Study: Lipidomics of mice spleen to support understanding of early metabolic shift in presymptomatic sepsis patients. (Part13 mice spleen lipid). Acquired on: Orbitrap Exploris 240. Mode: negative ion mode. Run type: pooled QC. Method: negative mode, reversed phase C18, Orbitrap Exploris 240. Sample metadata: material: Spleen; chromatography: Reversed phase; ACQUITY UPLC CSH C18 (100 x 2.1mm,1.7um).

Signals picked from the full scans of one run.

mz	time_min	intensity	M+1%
888.051	6.50	2.5e5	-
886.052	6.50	2.4e5	-
231.932	6.50	2.2e5	-
876.575	6.51	5.2e5	-
736.491	6.51	2.2e5	-
830.494	6.52	1.9e5	-
868.048	6.54	6.7e5	65
841.071	6.54	5.6e5	-
831.042	6.54	3.3e5	71
742.154	6.54	3.3e5	-
806.040	6.54	3.0e5	-
815.030	6.54	2.5e5	-
1422.258	6.54	2.3e5	-
833.086	6.54	2.0e5	-
880.074	6.55	3.3e5	-
849.122	6.55	3.3e5	-
877.578	6.55	3.0e5	144
896.082	6.55	3.0e5	-
807.041	6.55	2.5e5	-
835.115	6.55	2.2e5	71
813.192	6.55	1.8e5	-
826.099	6.56	5.4e5	68
771.145	6.56	4.9e5	65
754.177	6.56	3.5e5	-
844.145	6.56	3.3e5	-
661.109	6.57	3.7e5	-
879.077	6.57	3.4e5	-
662.109	6.57	3.3e5	49
201.071	6.57	3.3e5	-
567.089	6.57	2.0e5	-
796.512	6.57	1.6e5	-
203.074	6.58	4.7e5	-
227.494	6.58	2.3e5	-
611.132	6.58	2.2e5	-
555.230	6.59	3.4e5	-
553.233	6.59	3.3e5	-
788.545	6.59	1.9e5	-
227.497	6.59	1.6e5	-
879.214	6.59	1.5e5	-
590.197	6.60	4.4e5	41
209.834	6.60	1.8e5	-
1007.147	6.60	1.6e5	-
294.886	6.60	1.4e5	-
895.154	6.61	6.1e5	-
242.943	6.62	5.7e5	-
552.181	6.62	2.5e5	34
877.214	6.62	2.3e5	73
638.833	6.62	1.3e5	-
589.201	6.62	9.3e4	-
544.194	6.63	4.3e5	35
803.105	6.63	2.7e5	-
570.846	6.63	2.2e5	-
248.849	6.63	2.2e5	-
246.852	6.63	2.0e5	-
250.847	6.63	1.5e5	-
789.545	6.63	9.0e4	-
569.195	6.64	6.5e5	41
592.332	6.64	6.3e5	24
217.866	6.64	5.9e5	-
590.333	6.64	5.2e5	-
599.228	6.64	4.7e5	-
297.153	6.64	2.6e5	-
420.841	6.64	2.5e5	-
604.220	6.64	2.2e5	-
378.918	6.64	1.9e5	-
365.883	6.64	1.7e5	-
252.927	6.64	1.5e5	-
307.937	6.64	1.3e5	-
228.846	6.64	1.0e5	-
293.179	6.64	1.0e5	-
238.875	6.64	9.3e4	-
325.184	6.65	5.7e5	24
288.936	6.65	4.5e5	-
560.211	6.65	3.5e5	37
339.200	6.65	3.5e5	23
485.272	6.65	2.9e5	-
231.918	6.65	2.7e5	-
241.946	6.65	2.6e5	-
554.221	6.65	2.6e5	-
887.671	6.65	2.5e5	59
609.258	6.65	2.1e5	-
239.903	6.65	1.9e5	-
579.224	6.65	1.5e5	-
626.201	6.65	1.4e5	-
954.123	6.65	1.3e5	84
598.229	6.65	1.3e5	-
274.960	6.65	1.1e5	-
429.876	6.65	1.1e5	-
624.305	6.65	1.0e5	-
489.828	6.65	9.4e4	-
342.824	6.65	8.8e4	-
225.897	6.67	6.7e5	-
531.350	6.67	5.7e5	31
311.169	6.67	5.5e5	20
566.246	6.67	4.1e5	-
530.269	6.67	3.8e5	49
486.280	6.67	3.7e5	37
229.921	6.67	3.4e5	-
514.275	6.67	3.0e5	42
624.205	6.67	2.8e5	-
310.931	6.67	2.6e5	-
575.357	6.67	2.5e5	-
931.678	6.67	2.1e5	64
227.894	6.67	2.0e5	-
620.282	6.67	1.6e5	33
226.966	6.67	1.6e5	-
940.575	6.67	1.6e5	80
265.148	6.67	1.5e5	-
277.184	6.67	1.4e5	-
367.906	6.67	1.4e5	-
291.200	6.67	1.3e5	-
522.195	6.67	1.2e5	-
309.174	6.67	1.2e5	-
519.327	6.67	1.1e5	-
953.122	6.67	1.1e5	-
504.247	6.67	1.1e5	-
568.244	6.67	1.1e5	-
529.279	6.67	9.6e4	-
410.812	6.67	9.5e4	-
299.919	6.67	9.4e4	-
545.346	6.68	4.1e5	32
563.334	6.68	2.2e5	45
544.350	6.68	1.9e5	-
530.353	6.68	1.3e5	-
361.889	6.68	1.3e5	-
320.886	6.68	1.1e5	-
760.492	6.68	1.0e5	-
885.548	6.69	2.2e5	43
248.960	6.69	1.9e5	-
574.360	6.69	1.0e5	-
737.536	6.70	5.0e5	47
343.994	6.70	1.7e5	-
877.125	6.70	8.8e4	-
1007.479	6.71	1.3e5	-
867.495	6.71	1.0e5	37
873.510	6.71	9.7e4	-
883.539	6.72	3.0e5	55
313.078	6.72	1.9e5	-
961.482	6.72	1.3e5	64
935.483	6.72	1.0e5	53
1081.485	6.72	9.5e4	49
877.523	6.73	6.7e5	52
939.160	6.73	4.6e5	83
205.988	6.73	3.8e5	-
945.510	6.73	3.8e5	45
491.359	6.73	2.2e5	-
799.525	6.73	2.1e5	-
764.555	6.73	1.9e5	52
1013.496	6.73	1.6e5	65
1075.468	6.73	1.2e5	-
863.535	6.73	1.2e5	-
861.545	6.73	1.0e5	56
892.488	6.74	2.6e5	75
805.524	6.74	1.9e5	55
831.527	6.74	1.3e5	70
960.476	6.74	1.3e5	-
1450.134	6.74	1.1e5	103
951.527	6.74	9.1e4	-
231.932	6.75	3.7e5	-
828.094	6.75	2.6e5	60
977.133	6.75	1.1e5	-
934.501	6.75	1.0e5	-
727.107	6.76	3.3e5	69
817.157	6.78	5.7e5	78
252.997	6.79	1.7e5	-
902.523	6.79	1.1e5	41
933.128	6.79	1.1e5	81
827.563	6.79	1.0e5	-
738.507	6.80	6.2e5	-
1048.505	6.80	2.0e5	52
241.946	6.81	4.9e5	-
227.894	6.81	4.4e5	-
231.932	6.81	3.7e5	-
962.080	6.81	3.2e5	85
1038.078	6.81	3.0e5	68
828.094	6.81	2.8e5	65
313.968	6.81	2.1e5	-
307.937	6.81	1.8e5	-
233.931	6.81	1.8e5	-
976.132	6.81	1.8e5	-
323.997	6.81	1.5e5	-
968.101	6.81	1.1e5	48
978.131	6.81	1.1e5	44
894.156	6.83	6.7e5	-
918.547	6.83	5.6e5	51
896.154	6.83	3.5e5	49
980.517	6.83	2.9e5	63
739.508	6.83	2.5e5	-
804.105	6.83	1.9e5	-
840.531	6.83	1.9e5	64
986.534	6.83	1.5e5	61
805.104	6.84	1.6e5	-
931.132	6.84	1.5e5	54
1007.148	6.86	2.8e5	83
929.131	6.86	1.3e5	85
956.150	6.87	1.2e5	88
818.516	6.89	2.4e5	53
204.974	6.89	1.4e5	-
880.486	6.89	1.2e5	51
740.504	6.89	1.0e5	41
948.473	6.90	9.3e4	51
1028.050	6.91	1.4e5	78
303.939	6.91	1.3e5	-
219.892	6.91	1.3e5	-
261.892	6.92	2.3e5	-
297.869	6.93	9.7e4	-
207.837	6.94	4.0e5	-
205.840	6.94	3.7e5	-
299.866	6.94	9.4e4	-
341.049	6.96	2.7e5	-
810.528	6.99	2.9e5	50
885.549	6.99	9.3e4	-
494.106	7.00	2.0e5	32
263.889	7.00	1.6e5	-
223.839	7.00	1.4e5	-
788.523	7.00	1.3e5	67
944.563	7.00	1.1e5	55
850.623	7.01	1.1e5	50
254.957	7.01	9.1e4	-
221.842	7.02	5.9e5	-
255.822	7.02	2.6e5	-
492.109	7.02	2.2e5	-
504.135	7.02	1.7e5	-
979.451	7.02	1.7e5	-
744.497	7.02	9.7e4	49
932.496	7.03	1.1e5	50
892.488	7.03	9.8e4	51
856.510	7.04	5.5e5	55
902.508	7.04	9.4e4	66
918.481	7.05	4.1e5	54
986.468	7.05	2.4e5	61
734.497	7.05	1.9e5	-
1054.456	7.05	1.1e5	-
980.454	7.05	9.5e4	47
257.819	7.06	2.6e5	-
924.498	7.06	1.9e5	50
1048.439	7.06	1.0e5	58
836.581	7.07	4.8e5	54
773.580	7.07	1.9e5	36
259.816	7.07	1.0e5	-
902.591	7.08	3.9e5	57
735.500	7.08	1.0e5	-
221.889	7.13	1.0e5	-
209.834	7.14	1.5e5	-
844.531	7.15	5.1e5	47
710.194	7.15	2.0e5	69
766.515	7.15	1.9e5	54
888.059	7.15	1.7e5	59
720.222	7.16	4.3e5	63
701.297	7.16	3.5e5	52
906.502	7.16	3.1e5	47
912.520	7.16	1.5e5	49
859.198	7.16	1.3e5	66
886.059	7.16	1.2e5	79
828.508	7.16	1.1e5	57
958.101	7.16	1.1e5	57
946.071	7.16	9.1e4	88
793.534	7.16	8.9e4	-
916.146	7.17	2.9e5	78
974.488	7.17	1.8e5	54
948.069	7.17	1.1e5	52
730.251	7.18	2.8e5	53
956.101	7.19	1.4e5	63
703.298	7.19	1.2e5	35
863.161	7.20	1.0e5	-
1151.480	7.22	1.4e5	46
1089.510	7.22	9.9e4	60
736.492	7.23	2.3e5	54
983.517	7.23	2.2e5	47
817.158	7.23	2.1e5	-
585.328	7.24	6.1e5	52
1083.494	7.24	4.2e5	51
1021.523	7.24	3.7e5	50
686.308	7.24	2.4e5	22
818.157	7.24	2.3e5	59
231.932	7.24	2.3e5	-
943.506	7.24	1.9e5	62
969.510	7.24	1.8e5	84
1030.466	7.24	1.7e5	-
1052.452	7.24	1.3e5	69
1005.492	7.24	1.2e5	62
727.108	7.24	1.2e5	66
1099.460	7.24	1.2e5	65
1037.495	7.24	1.1e5	-
1167.446	7.24	9.9e4	64
803.106	7.24	9.9e4	-
893.155	7.25	3.0e5	77
984.466	7.25	1.0e5	-
1001.519	7.26	2.4e5	55
861.551	7.26	1.6e5	55
985.471	7.26	1.6e5	-
421.226	7.26	1.5e5	-
343.994	7.26	1.4e5	-
999.529	7.26	1.1e5	68
297.047	7.27	1.6e5	-
1031.470	7.27	9.2e4	-
878.217	7.27	9.2e4	-
760.513	7.28	3.9e5	-
223.028	7.28	2.6e5	-
371.065	7.28	1.4e5	-
903.595	7.29	1.4e5	-
952.505	7.29	9.8e4	-
377.272	7.29	9.8e4	-
896.553	7.30	3.2e5	24
940.539	7.30	2.0e5	-
203.074	7.30	1.3e5	-
877.215	7.30	1.1e5	-
830.494	7.31	4.2e5	56
878.522	7.31	3.4e5	52
803.195	7.31	1.8e5	75
1085.477	7.31	1.7e5	-
972.492	7.31	1.2e5	73
492.362	7.31	1.1e5	-
1154.464	7.31	1.1e5	-
816.531	7.32	6.7e5	54
1017.485	7.32	2.1e5	59
522.195	7.32	1.2e5	-
843.549	7.33	2.6e5	-
892.464	7.33	2.5e5	55
910.521	7.33	2.3e5	36
946.493	7.33	1.9e5	43
761.515	7.33	1.8e5	-
1092.493	7.33	1.6e5	67
960.453	7.33	1.4e5	-
1014.481	7.33	1.4e5	-
1024.504	7.35	5.2e5	50
962.533	7.35	4.9e5	51
491.359	7.35	2.8e5	-
884.518	7.35	2.6e5	-
1086.475	7.35	2.1e5	61
1031.536	7.35	1.7e5	82
898.482	7.35	1.4e5	-
1040.478	7.35	1.3e5	65
805.195	7.35	1.2e5	61
911.571	7.36	4.5e5	50
494.244	7.36	1.8e5	-
941.543	7.36	1.3e5	-
978.507	7.36	1.2e5	62
1147.444	7.36	9.8e4	-
1108.466	7.36	9.7e4	43
228.960	7.38	1.2e5	-
1030.525	7.38	1.1e5	-
812.581	7.38	9.5e4	69
814.500	7.39	1.1e5	-
271.007	7.41	9.4e4	-
720.497	7.43	3.1e5	57
685.481	7.43	1.0e5	-
207.837	7.44	3.1e5	-
217.865	7.44	2.4e5	-
261.892	7.44	2.3e5	-
229.921	7.44	2.1e5	-
263.889	7.44	1.6e5	-
494.106	7.45	2.0e5	-
313.968	7.45	1.2e5	-
221.843	7.47	4.8e5	-
205.840	7.47	3.0e5	-
255.822	7.47	1.6e5	-
440.888	7.47	1.2e5	-
209.834	7.47	1.1e5	-
372.901	7.47	1.1e5	-
492.109	7.48	1.7e5	30
257.819	7.48	1.5e5	-
815.504	7.48	1.2e5	-
877.476	7.48	1.1e5	-
231.871	7.48	9.6e4	-
271.921	7.49	1.7e5	-
907.148	7.49	1.3e5	-
904.538	7.49	9.4e4	-
903.151	7.50	6.1e5	83
923.078	7.50	4.2e5	88
922.075	7.50	3.7e5	-
856.510	7.50	3.0e5	-
1024.440	7.50	1.1e5	-
223.839	7.50	1.0e5	-
1118.507	7.50	9.3e4	-
859.185	7.51	2.5e5	-
900.498	7.51	1.5e5	-
892.170	7.51	1.4e5	-
659.354	7.51	1.1e5	-
748.521	7.52	6.1e5	34
962.469	7.52	1.8e5	54
962.080	7.52	1.7e5	97
855.133	7.52	1.6e5	60
954.050	7.52	1.2e5	-
203.087	7.53	5.5e5	-
893.155	7.53	3.7e5	82
570.466	7.53	3.3e5	42
772.528	7.53	2.6e5	-
842.547	7.53	2.5e5	-
597.485	7.53	2.3e5	40
653.089	7.53	1.9e5	-
988.549	7.53	1.8e5	50
203.074	7.53	1.7e5	-
900.181	7.53	1.7e5	61
1050.520	7.53	1.6e5	72
673.098	7.53	1.0e5	-
911.535	7.53	9.3e4	-
920.562	7.54	6.5e5	56
734.534	7.54	4.4e5	37
982.533	7.54	3.9e5	53
